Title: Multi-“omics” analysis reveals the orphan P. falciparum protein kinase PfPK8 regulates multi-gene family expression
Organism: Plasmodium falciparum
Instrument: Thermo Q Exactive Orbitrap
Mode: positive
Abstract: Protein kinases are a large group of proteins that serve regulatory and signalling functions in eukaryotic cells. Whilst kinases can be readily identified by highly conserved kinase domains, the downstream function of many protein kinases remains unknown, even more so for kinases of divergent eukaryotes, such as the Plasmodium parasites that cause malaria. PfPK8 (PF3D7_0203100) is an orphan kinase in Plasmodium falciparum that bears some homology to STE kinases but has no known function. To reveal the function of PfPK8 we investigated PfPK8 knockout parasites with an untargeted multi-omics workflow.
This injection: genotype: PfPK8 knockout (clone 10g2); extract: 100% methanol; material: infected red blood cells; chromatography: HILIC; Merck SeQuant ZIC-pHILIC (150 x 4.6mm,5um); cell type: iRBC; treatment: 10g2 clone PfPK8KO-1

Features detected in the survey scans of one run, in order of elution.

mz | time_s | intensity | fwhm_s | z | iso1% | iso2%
383.115 | 878 | 3.4e5 | 6 | - | - | -
284.127 | 878 | 2.8e5 | 8 | - | - | -
163.060 | 878 | 2.5e5 | 5 | - | - | -
178.059 | 878 | 1.8e5 | 5 | - | - | -
127.039 | 878 | 1.8e5 | 9 | - | - | -
245.061 | 878 | 1.7e5 | 3 | - | - | -
453.277 | 878 | 1.7e5 | 10 | - | - | -
162.076 | 878 | 1.6e5 | 5 | - | - | -
216.179 | 878 | 1.4e5 | 5 | - | - | -
181.091 | 878 | 1.2e5 | 10 | - | - | -
274.103 | 879 | 1.3e6 | 10 | 1 | 13 | -
195.003 | 879 | 5.6e5 | 8 | - | - | -
156.056 | 879 | 2.7e5 | 8 | - | - | -
156.129 | 879 | 1.6e5 | 9 | - | - | -
191.066 | 879 | 1.5e5 | 5 | - | - | -
452.360 | 879 | 1.2e5 | 23 | - | - | -
187.126 | 879 | 1.2e5 | 28 | - | - | -
129.066 | 880 | 5.1e5 | 11 | - | - | -
262.068 | 880 | 3.3e5 | 7 | - | - | -
156.097 | 880 | 3.2e5 | 9 | - | - | -
101.071 | 880 | 1.6e5 | 6 | - | - | -
302.900 | 880 | 1.6e5 | 7 | - | - | -
697.136 | 880 | 1.6e5 | 6 | - | - | -
195.080 | 881 | 1.3e6 | 10 | - | - | -
419.177 | 881 | 7.1e5 | 9 | 1 | 21 | -
157.074 | 881 | 6.4e5 | 12 | - | - | -
134.056 | 881 | 4.0e5 | 8 | - | - | -
134.033 | 881 | 2.6e5 | 9 | - | - | -
331.254 | 882 | 1.1e6 | 46 | - | - | -
350.149 | 882 | 4.8e5 | 8 | - | - | -
231.170 | 882 | 3.9e5 | 17 | - | - | -
253.121 | 882 | 3.0e5 | 11 | - | - | -
328.117 | 882 | 2.9e5 | 6 | - | - | -
130.159 | 882 | 2.5e5 | 9 | - | - | -
267.082 | 882 | 2.5e5 | 4 | - | - | -
630.070 | 882 | 2.5e5 | 8 | - | - | -
343.306 | 882 | 2.4e5 | 10 | - | - | -
177.091 | 882 | 2.3e5 | 17 | - | - | -
499.258 | 882 | 2.0e5 | 8 | - | - | -
333.177 | 882 | 1.8e5 | 8 | - | - | -
